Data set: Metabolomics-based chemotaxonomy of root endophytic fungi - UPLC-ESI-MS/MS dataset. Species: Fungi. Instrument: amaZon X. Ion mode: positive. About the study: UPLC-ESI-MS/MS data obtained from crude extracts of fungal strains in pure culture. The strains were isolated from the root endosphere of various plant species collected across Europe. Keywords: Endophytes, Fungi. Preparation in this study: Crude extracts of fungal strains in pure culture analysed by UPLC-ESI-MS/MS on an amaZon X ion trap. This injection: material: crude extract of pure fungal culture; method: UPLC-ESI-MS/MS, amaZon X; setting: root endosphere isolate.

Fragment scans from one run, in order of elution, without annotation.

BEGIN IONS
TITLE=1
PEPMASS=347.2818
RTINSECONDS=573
330.163 119
329.176 999
327.168 172
312.212 90
311.132 387
301.154 96
293.200 76
283.199 87
231.136 163
203.125 127
201.155 192
189.149 295
187.157 165
145.134 66
END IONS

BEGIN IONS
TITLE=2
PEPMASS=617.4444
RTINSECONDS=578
601.121 264
600.185 432
599.202 999
598.157 384
581.184 115
559.315 96
511.398 102
419.196 148
405.185 140
347.187 218
330.216 96
329.191 344
293.211 94
253.084 102
END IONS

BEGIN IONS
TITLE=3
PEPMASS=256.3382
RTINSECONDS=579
238.033 52
236.998 58
223.140 201
222.073 115
219.207 58
199.027 45
195.036 50
194.090 181
184.034 52
183.051 999
159.024 49
139.059 69
138.079 135
137.016 246
END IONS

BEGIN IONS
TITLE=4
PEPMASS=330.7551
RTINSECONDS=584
314.209 107
313.187 999
312.248 61
311.158 178
295.171 411
293.145 60
277.130 74
275.175 53
253.115 80
235.130 49
221.063 49
191.111 84
189.150 124
187.118 61
END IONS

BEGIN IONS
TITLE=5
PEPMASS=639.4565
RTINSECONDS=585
623.318 34
622.366 28
621.170 81
620.152 56
501.271 76
500.274 258
499.283 999
433.181 30
385.185 33
370.226 29
369.180 229
309.095 55
293.133 93
229.173 31
END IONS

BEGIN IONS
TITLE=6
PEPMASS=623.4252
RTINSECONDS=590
607.228 123
605.388 158
605.094 198
604.148 144
569.210 876
552.176 184
551.190 696
495.175 469
477.209 426
441.219 200
423.178 999
369.180 333
353.265 173
351.078 152
END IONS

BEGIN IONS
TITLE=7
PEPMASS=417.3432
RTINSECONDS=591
400.194 21
399.167 123
387.199 37
386.153 226
385.161 999
275.210 28
END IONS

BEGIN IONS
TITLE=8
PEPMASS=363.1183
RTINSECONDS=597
346.209 185
345.144 995
343.197 262
327.149 467
305.099 331
281.115 242
263.088 300
249.006 257
217.124 999
215.037 308
201.170 184
189.103 205
183.123 155
169.028 448
END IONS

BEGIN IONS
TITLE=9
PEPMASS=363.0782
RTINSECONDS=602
345.187 999
343.178 667
331.201 175
329.163 524
327.217 149
325.192 462
312.137 188
311.134 636
293.179 313
283.198 181
217.153 147
203.177 181
189.181 212
187.133 149
END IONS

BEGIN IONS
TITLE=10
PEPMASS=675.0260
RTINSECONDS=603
658.242 361
657.307 507
656.261 192
655.289 659
639.290 152
637.283 106
406.166 111
405.195 422
404.184 230
403.181 999
388.173 129
387.183 396
385.182 294
293.116 154
END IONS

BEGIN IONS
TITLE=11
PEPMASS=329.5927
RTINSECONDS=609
312.207 201
311.122 999
293.140 400
287.074 101
273.091 284
269.157 160
251.090 120
221.076 170
209.078 111
201.139 574
189.073 198
187.105 197
147.070 160
145.136 101
END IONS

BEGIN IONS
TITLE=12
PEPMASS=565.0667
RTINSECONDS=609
548.117 336
547.100 999
545.150 334
534.136 269
533.123 914
515.126 515
396.093 191
395.073 634
378.070 198
377.059 839
295.045 425
294.001 199
275.122 184
193.032 231
END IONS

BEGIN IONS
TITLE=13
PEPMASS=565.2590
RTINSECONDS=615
548.113 314
547.121 999
546.175 360
533.096 542
515.095 295
480.050 169
479.111 243
395.044 419
377.040 322
341.003 455
295.057 466
293.088 256
275.086 326
193.079 223
END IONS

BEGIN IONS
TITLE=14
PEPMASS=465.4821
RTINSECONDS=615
449.317 42
448.088 49
447.099 98
435.244 125
434.226 152
433.229 806
431.311 58
402.221 208
401.216 672
372.294 61
371.228 345
357.999 246
340.217 168
339.188 999
END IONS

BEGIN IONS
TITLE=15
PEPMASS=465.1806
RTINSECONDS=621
449.172 206
448.191 222
447.177 504
446.188 262
445.209 477
435.224 241
434.223 209
433.193 456
431.211 999
429.163 303
401.211 543
371.219 223
358.044 623
339.176 538
END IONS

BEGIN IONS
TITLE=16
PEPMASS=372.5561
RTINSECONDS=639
355.332 66
354.341 348
337.418 34
336.259 48
301.281 228
300.255 999
283.257 83
282.254 389
270.256 37
265.281 31
116.124 696
END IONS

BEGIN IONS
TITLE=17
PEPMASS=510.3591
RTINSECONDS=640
494.132 39
493.084 258
492.105 32
491.100 67
475.145 28
447.192 23
425.073 48
378.294 301
377.297 999
376.296 43
273.015 134
221.088 154
193.116 54
180.194 24
END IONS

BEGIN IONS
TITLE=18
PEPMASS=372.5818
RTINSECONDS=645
355.273 46
354.364 239
336.309 48
310.345 44
301.213 178
300.244 999
284.166 54
283.271 470
282.299 310
190.140 21
121.060 26
117.143 94
116.142 453
109.100 32
END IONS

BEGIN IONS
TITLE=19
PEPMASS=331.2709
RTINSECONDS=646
314.180 169
313.154 999
296.165 140
295.197 657
277.174 115
253.136 56
235.129 44
223.150 57
221.052 46
203.157 50
191.129 102
189.156 187
187.151 43
145.090 44
END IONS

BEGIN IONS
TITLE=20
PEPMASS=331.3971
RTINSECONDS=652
314.142 184
313.181 999
296.184 162
295.166 559
277.175 60
267.145 55
253.194 43
239.078 48
221.066 42
191.143 75
189.150 154
187.175 50
161.064 34
109.126 43
END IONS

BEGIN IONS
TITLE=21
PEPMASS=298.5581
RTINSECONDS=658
280.121 93
279.849 263
279.194 297
279.078 999
271.178 118
270.272 94
263.241 106
243.178 124
185.928 126
183.121 204
180.134 150
179.928 182
173.084 359
157.053 72
END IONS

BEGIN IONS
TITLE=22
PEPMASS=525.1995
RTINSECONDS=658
421.164 318
407.167 110
394.126 93
393.112 357
363.143 112
361.164 177
337.095 210
295.110 253
294.089 201
293.086 999
279.098 76
181.029 110
180.036 93
152.055 228
END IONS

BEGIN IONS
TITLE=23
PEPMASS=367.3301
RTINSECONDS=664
356.167 58
349.160 95
348.182 87
347.152 117
335.077 45
334.224 106
324.361 45
324.261 163
319.086 44
312.136 50
203.206 86
178.112 58
177.003 999
144.991 45
END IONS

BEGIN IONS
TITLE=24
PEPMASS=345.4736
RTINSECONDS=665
328.172 114
327.219 999
325.163 115
313.194 428
311.214 84
295.130 638
285.171 111
237.108 109
235.112 89
203.068 135
201.073 87
191.113 174
189.122 95
187.076 107
END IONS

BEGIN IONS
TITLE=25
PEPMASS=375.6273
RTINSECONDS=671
356.265 44
305.185 70
291.207 120
278.145 42
277.157 100
252.127 133
251.137 585
250.148 271
249.127 999
225.113 39
223.131 212
209.114 91
195.112 57
157.105 106
END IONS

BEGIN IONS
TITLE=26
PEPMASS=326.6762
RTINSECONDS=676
295.178 106
293.125 23
277.120 43
267.234 51
253.131 27
251.068 25
235.095 53
187.152 162
186.227 999
184.118 27
END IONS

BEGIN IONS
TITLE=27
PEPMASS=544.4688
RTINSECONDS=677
526.264 39
510.130 37
412.368 52
411.322 88
394.287 46
393.292 122
379.373 41
378.325 310
377.304 999
375.316 37
365.200 35
269.163 54
267.107 37
175.123 58
END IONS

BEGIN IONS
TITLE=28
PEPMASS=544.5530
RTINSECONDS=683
527.300 168
526.176 172
525.258 205
513.405 130
512.375 209
511.280 130
411.288 241
393.367 141
378.293 197
377.315 999
329.153 142
283.232 80
255.132 79
175.081 111
END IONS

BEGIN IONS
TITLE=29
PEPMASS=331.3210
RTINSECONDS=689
314.217 86
313.165 999
312.199 84
311.162 152
295.162 644
285.181 50
277.175 109
223.130 52
221.067 49
213.082 53
203.149 82
201.131 78
189.136 165
187.074 50
END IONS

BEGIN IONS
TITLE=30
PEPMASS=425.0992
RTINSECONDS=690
408.300 59
407.239 270
405.239 70
389.243 98
369.134 40
367.172 27
366.161 209
365.187 999
327.147 30
309.058 53
281.117 125
265.128 32
263.117 29
247.135 32
END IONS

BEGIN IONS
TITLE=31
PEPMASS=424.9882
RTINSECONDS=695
408.289 106
407.285 553
406.272 274
405.245 999
389.266 90
365.191 710
353.208 181
349.221 78
335.188 77
297.091 75
283.177 110
281.084 116
245.037 78
201.170 92
END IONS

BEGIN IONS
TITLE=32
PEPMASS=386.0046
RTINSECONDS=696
369.204 999
367.145 550
366.172 847
359.240 765
351.184 406
341.262 794
323.289 465
309.219 298
247.144 395
229.170 800
228.779 378
228.120 377
195.120 548
187.131 301
END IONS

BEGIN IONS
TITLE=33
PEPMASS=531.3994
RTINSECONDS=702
513.245 21
501.251 64
500.235 316
499.259 999
308.107 70
307.101 403
275.049 95
221.025 26
END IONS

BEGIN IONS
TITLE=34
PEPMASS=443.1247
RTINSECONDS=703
426.258 218
425.297 999
424.246 89
423.252 169
408.239 156
407.259 444
277.181 189
221.114 222
207.121 94
205.141 364
153.072 486
149.135 119
147.115 71
135.112 205
END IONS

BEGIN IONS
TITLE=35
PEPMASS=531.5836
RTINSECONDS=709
513.239 49
501.217 21
500.204 52
499.210 347
497.266 244
496.281 999
495.292 33
349.163 51
344.213 40
343.187 355
308.095 65
307.165 234
293.090 25
END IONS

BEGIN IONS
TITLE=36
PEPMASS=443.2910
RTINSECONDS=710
426.272 262
425.291 999
424.285 73
423.273 257
407.290 141
398.303 70
397.248 217
374.002 72
355.216 75
337.159 63
302.196 96
301.119 424
299.096 61
283.170 125
END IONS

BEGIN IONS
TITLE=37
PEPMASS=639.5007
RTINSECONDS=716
621.213 98
579.240 152
570.222 310
569.254 999
509.223 98
501.298 100
500.303 165
499.232 461
439.313 113
430.290 90
429.261 169
369.158 195
367.148 92
293.119 197
END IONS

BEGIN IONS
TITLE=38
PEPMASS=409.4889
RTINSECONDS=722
392.294 45
391.305 169
321.167 60
307.149 55
295.179 52
269.133 81
268.114 393
267.135 999
265.147 79
249.135 80
227.054 41
225.153 68
213.127 58
193.078 51
END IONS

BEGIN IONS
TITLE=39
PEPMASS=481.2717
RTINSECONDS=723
465.218 41
463.297 156
461.301 38
461.109 50
439.319 185
421.190 46
372.213 75
371.160 203
356.169 280
355.172 999
354.231 40
353.175 41
283.081 76
152.047 40
END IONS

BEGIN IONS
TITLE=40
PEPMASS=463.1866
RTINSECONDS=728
448.741 110
446.195 157
445.168 172
444.347 135
433.210 71
430.227 63
418.965 63
379.116 64
353.070 71
333.304 73
317.280 86
245.084 67
241.987 115
240.986 999
END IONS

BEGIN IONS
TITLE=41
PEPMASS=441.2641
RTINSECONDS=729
424.279 218
423.277 999
422.266 118
421.243 250
406.260 78
405.254 384
393.215 56
353.282 58
299.152 150
277.145 68
259.167 102
219.092 241
205.127 199
153.082 170
END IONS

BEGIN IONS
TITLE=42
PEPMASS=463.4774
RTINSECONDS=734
447.203 206
446.334 253
445.251 999
444.301 481
443.310 630
435.238 150
430.288 107
428.295 134
427.268 381
407.292 115
355.222 112
304.996 133
275.046 121
241.027 227
END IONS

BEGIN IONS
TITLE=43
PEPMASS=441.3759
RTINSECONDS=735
424.293 247
423.270 999
422.277 268
421.258 533
407.302 239
406.308 157
405.259 338
341.262 153
327.177 140
299.161 265
265.228 237
259.128 140
247.102 215
241.122 138
END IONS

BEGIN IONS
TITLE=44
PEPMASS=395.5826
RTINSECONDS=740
378.300 255
377.310 812
325.209 153
312.183 190
311.213 999
307.221 189
294.208 116
293.203 320
271.130 177
270.231 78
269.181 322
251.173 311
241.147 112
237.120 77
END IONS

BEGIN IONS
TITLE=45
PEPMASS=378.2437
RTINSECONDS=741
309.248 267
307.216 211
295.228 190
293.163 499
253.156 872
251.213 250
211.033 194
197.066 381
185.110 252
183.118 198
172.093 188
171.134 924
159.114 999
157.041 769
END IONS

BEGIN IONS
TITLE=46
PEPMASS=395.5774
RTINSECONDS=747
378.351 121
377.293 999
353.305 66
335.210 131
325.243 186
311.196 790
307.215 204
297.243 73
293.184 473
269.161 399
253.140 80
251.153 228
237.130 98
199.143 63
END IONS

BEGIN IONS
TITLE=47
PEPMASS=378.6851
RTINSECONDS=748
321.170 191
307.247 166
293.187 813
253.148 492
251.125 436
227.114 224
223.146 200
213.149 144
211.117 213
197.062 360
172.077 153
171.121 877
159.071 999
157.070 613
END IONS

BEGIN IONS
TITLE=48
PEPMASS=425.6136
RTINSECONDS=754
409.314 65
408.240 294
407.259 999
397.258 70
379.299 50
369.182 50
365.268 62
351.191 44
341.145 66
337.168 52
301.090 131
231.094 93
229.147 71
227.106 42
END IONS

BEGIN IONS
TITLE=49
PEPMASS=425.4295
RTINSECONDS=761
408.460 53
408.145 232
407.263 999
406.243 143
389.270 77
379.249 79
313.226 52
301.040 47
285.170 58
215.163 48
189.071 54
187.066 63
177.081 47
121.092 47
END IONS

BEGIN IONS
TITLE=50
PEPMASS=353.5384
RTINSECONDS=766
337.147 438
336.085 570
335.380 999
334.187 868
307.170 408
296.022 431
289.115 365
270.928 894
253.991 387
229.116 380
213.084 423
209.928 387
199.053 479
173.209 503
END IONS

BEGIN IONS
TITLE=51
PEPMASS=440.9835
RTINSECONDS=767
424.251 491
423.258 630
422.212 269
421.290 999
409.236 106
407.230 314
395.263 329
389.250 126
317.146 251
315.170 687
301.197 210
299.162 157
271.063 119
269.129 128
END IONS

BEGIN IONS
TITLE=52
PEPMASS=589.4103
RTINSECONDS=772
571.299 222
559.332 217
530.277 291
529.298 905
450.339 346
449.322 868
424.224 194
423.217 999
363.178 290
335.216 528
311.142 278
295.160 235
294.080 191
293.112 484
END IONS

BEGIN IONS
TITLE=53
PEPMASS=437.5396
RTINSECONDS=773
421.268 119
421.023 83
419.274 112
417.973 86
415.127 106
405.263 90
393.258 88
391.212 120
355.138 77
319.162 71
312.139 121
311.161 999
297.130 88
295.140 82
END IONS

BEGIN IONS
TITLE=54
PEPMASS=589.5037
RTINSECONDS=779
572.297 21
571.318 89
570.320 115
531.328 38
530.267 312
529.317 999
511.294 50
477.281 35
423.287 48
336.227 30
335.218 176
294.073 24
293.119 26
END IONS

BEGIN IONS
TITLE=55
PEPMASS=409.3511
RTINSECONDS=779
391.205 325
389.242 493
351.241 250
337.187 272
323.207 328
295.137 359
284.170 200
283.174 672
281.118 397
257.113 639
244.131 216
243.142 999
229.135 256
173.121 235
END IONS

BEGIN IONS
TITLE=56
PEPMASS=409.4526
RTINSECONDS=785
391.264 272
365.263 161
351.169 87
286.166 118
285.166 669
284.145 999
283.147 218
268.188 122
267.132 546
265.156 108
249.152 219
239.075 99
227.112 136
209.116 121
END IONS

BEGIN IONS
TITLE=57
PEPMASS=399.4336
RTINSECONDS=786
397.426 602
382.074 522
381.144 999
379.469 425
367.309 490
366.136 742
339.341 618
329.165 499
285.313 545
285.089 531
261.161 525
259.216 396
217.199 411
215.147 457
END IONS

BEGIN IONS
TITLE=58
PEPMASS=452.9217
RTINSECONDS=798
436.466 21
435.336 29
421.379 25
379.231 23
377.185 27
313.377 330
312.354 999
311.333 39
310.362 109
184.171 59
173.219 20
END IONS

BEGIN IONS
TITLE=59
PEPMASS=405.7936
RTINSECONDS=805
387.318 499
365.280 999
283.128 868
281.178 506
277.085 342
268.128 673
265.143 401
263.126 606
255.126 756
254.179 313
235.114 321
227.130 479
223.131 256
195.105 530
END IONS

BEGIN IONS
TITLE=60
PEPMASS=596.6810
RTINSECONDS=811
580.323 294
579.155 357
578.207 671
577.300 799
565.336 697
563.216 464
537.340 216
457.275 900
425.296 266
423.255 306
401.140 195
389.118 196
328.122 999
293.159 375
END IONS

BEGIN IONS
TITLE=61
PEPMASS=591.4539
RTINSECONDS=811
574.334 91
573.280 185
572.314 299
562.379 307
561.312 999
531.282 208
452.331 275
451.330 487
437.214 111
423.260 195
421.322 311
377.226 93
311.076 102
293.080 145
END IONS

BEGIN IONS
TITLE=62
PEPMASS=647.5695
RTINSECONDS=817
645.277 21
631.337 30
630.384 56
629.318 170
527.408 24
469.372 26
378.263 25
377.233 49
294.130 129
293.086 999
END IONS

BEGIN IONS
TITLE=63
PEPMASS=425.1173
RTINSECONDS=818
408.323 315
407.269 564
406.322 260
405.236 846
395.323 375
392.284 353
391.289 999
299.172 222
297.114 198
283.193 237
281.124 208
267.161 449
265.172 205
203.068 579
END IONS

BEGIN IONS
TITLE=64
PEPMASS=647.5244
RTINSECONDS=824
630.366 139
629.326 366
628.385 41
627.374 53
613.317 119
611.320 39
585.293 35
507.324 32
469.338 52
449.187 34
448.131 44
377.289 44
294.106 120
293.102 999
END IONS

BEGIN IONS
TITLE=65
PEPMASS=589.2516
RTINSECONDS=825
571.370 66
570.389 82
561.360 37
543.323 50
530.250 59
529.306 247
528.365 54
527.290 141
335.200 170
311.086 50
295.114 43
293.080 253
278.082 124
277.105 999
END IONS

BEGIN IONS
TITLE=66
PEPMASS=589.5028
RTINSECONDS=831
587.456 253
573.285 286
572.488 197
571.386 433
570.344 282
530.305 347
529.319 704
527.436 223
377.253 665
335.161 252
311.074 274
293.116 661
277.088 999
235.105 645
END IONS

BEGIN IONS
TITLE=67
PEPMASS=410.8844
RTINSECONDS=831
393.293 935
391.245 494
375.352 373
354.179 340
353.259 999
325.251 280
287.128 525
285.144 696
284.186 321
283.133 317
269.146 548
267.188 426
241.047 340
173.057 320
END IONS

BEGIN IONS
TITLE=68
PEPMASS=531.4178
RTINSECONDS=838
529.336 458
515.284 48
512.340 52
497.245 58
485.299 106
472.321 347
471.302 999
336.173 84
335.199 494
319.191 355
253.133 177
237.169 127
236.089 193
235.077 571
END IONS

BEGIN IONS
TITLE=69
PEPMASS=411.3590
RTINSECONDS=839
393.248 999
392.256 300
391.244 750
353.268 629
339.152 288
313.197 302
285.162 836
284.124 504
283.144 431
271.074 292
269.147 528
267.125 455
243.069 320
215.053 286
END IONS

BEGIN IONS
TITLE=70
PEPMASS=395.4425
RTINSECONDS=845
378.294 328
377.301 872
337.288 94
325.208 210
312.193 157
311.199 999
307.213 204
293.195 449
270.221 98
269.186 406
253.156 93
251.121 292
241.095 104
237.152 80
END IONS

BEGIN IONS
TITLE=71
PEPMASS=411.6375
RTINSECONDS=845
395.305 353
394.311 334
393.281 999
353.220 316
341.191 503
323.204 440
299.216 219
287.152 983
286.142 242
285.138 793
269.213 319
267.132 252
251.094 238
161.107 241
END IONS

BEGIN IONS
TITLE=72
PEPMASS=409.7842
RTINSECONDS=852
391.278 94
340.258 75
339.188 382
325.147 77
321.223 79
286.150 168
285.137 999
283.096 208
269.131 72
267.140 97
229.087 121
217.053 75
189.063 200
133.073 105
END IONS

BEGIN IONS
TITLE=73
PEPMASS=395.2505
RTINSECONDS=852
377.289 999
375.252 918
325.244 244
323.142 227
311.201 675
293.170 508
291.147 257
283.246 240
269.179 533
268.123 267
267.176 350
251.142 319
227.148 287
187.067 228
END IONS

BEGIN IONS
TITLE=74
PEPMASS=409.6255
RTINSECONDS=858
392.237 170
391.281 797
340.212 98
339.186 355
321.185 85
286.180 201
285.140 999
284.104 117
283.121 260
269.198 107
267.176 158
229.046 87
189.061 126
133.068 95
END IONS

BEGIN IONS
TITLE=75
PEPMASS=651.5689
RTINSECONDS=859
649.374 64
634.395 61
633.396 105
632.397 93
631.368 135
619.452 64
617.383 117
616.389 245
615.376 731
510.412 60
509.393 145
447.213 57
294.107 148
293.096 999
END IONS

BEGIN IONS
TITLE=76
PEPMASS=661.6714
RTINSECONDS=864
659.524 24
631.306 89
630.365 463
629.365 999
377.284 20
308.096 38
307.138 140
293.179 31
221.014 28
END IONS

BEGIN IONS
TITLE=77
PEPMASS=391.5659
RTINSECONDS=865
375.336 77
326.741 28
322.211 28
291.237 38
281.177 37
280.010 44
279.126 147
278.926 144
267.122 76
249.115 35
166.965 226
149.973 84
148.979 999
113.101 74
END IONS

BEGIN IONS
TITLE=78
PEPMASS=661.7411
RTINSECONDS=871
659.449 22
643.265 21
631.366 83
630.418 345
629.347 999
549.235 25
495.257 43
489.228 34
307.080 115
293.110 25
275.098 23
END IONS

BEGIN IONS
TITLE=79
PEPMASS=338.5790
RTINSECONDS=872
322.251 138
321.315 999
304.287 262
303.269 963
254.229 69
240.197 88
233.264 74
195.176 79
177.096 119
163.047 110
149.106 92
135.114 112
121.105 68
111.077 98
END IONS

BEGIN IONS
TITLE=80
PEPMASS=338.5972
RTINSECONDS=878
322.319 204
321.299 967
304.377 174
303.301 999
268.230 59
247.242 62
240.243 92
226.127 66
179.095 66
177.140 84
163.194 92
149.118 100
135.135 96
121.096 68
END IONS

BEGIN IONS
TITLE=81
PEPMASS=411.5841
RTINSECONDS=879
394.268 185
393.275 999
392.287 152
301.086 81
299.130 83
298.163 206
285.215 77
283.134 174
269.169 128
255.136 95
217.094 75
189.064 74
183.074 111
161.059 72
END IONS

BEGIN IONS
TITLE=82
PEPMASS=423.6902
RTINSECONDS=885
392.294 227
391.249 999
322.200 121
321.214 319
310.154 171
307.145 91
268.191 198
267.131 634
266.130 93
265.149 450
249.128 109
225.012 92
171.065 115
125.124 302
END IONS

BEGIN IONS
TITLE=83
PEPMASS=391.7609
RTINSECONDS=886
376.297 165
269.137 231
268.140 999
267.139 365
266.156 221
265.129 617
251.129 162
249.121 269
237.133 264
221.127 268
199.090 147
195.043 175
167.004 141
148.988 252
END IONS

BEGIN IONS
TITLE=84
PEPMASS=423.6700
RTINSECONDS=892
405.258 122
393.267 106
392.259 310
391.279 999
376.240 101
321.208 138
307.226 152
299.101 74
298.177 135
281.236 89
267.197 129
265.102 245
259.126 273
155.124 435
END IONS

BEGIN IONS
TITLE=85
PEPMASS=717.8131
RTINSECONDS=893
698.442 25
689.339 26
659.358 139
658.367 409
657.379 999
575.480 44
293.063 74
END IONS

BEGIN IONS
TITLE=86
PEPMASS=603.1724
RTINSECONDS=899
601.421 999
586.406 40
585.368 41
583.351 26
572.352 48
571.379 126
557.424 27
545.259 21
543.564 79
515.306 21
475.362 30
464.354 99
463.354 220
377.210 21
END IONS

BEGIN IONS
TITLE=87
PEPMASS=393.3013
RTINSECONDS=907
335.221 111
321.180 134
307.165 131
295.166 90
269.158 100
268.129 114
267.155 579
266.133 763
265.121 999
251.119 124
225.105 97
211.103 142
199.088 91
173.057 369
END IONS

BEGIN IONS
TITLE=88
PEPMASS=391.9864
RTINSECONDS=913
321.172 151
307.198 79
268.129 149
267.153 461
266.135 889
265.110 999
251.135 100
237.098 93
231.150 74
225.076 78
211.113 66
209.139 73
174.072 79
173.078 327
END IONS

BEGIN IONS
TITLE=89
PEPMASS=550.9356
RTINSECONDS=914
532.381 62
519.287 86
518.423 83
517.321 207
465.257 48
393.168 50
359.093 50
335.176 200
319.108 48
317.263 53
298.365 999
296.349 46
279.206 59
233.135 66
END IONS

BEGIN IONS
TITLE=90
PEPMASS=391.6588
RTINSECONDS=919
373.288 125
372.241 182
321.187 137
307.135 137
268.135 129
267.114 524
266.143 722
265.140 999
237.099 103
225.117 100
223.081 95
211.115 87
173.073 326
148.988 165
END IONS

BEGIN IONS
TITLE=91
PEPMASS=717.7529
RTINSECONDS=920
690.447 35
659.370 129
658.373 401
657.383 999
575.402 29
559.349 28
544.433 37
543.308 78
489.393 41
461.123 27
460.211 57
459.114 46
447.342 72
293.093 114
END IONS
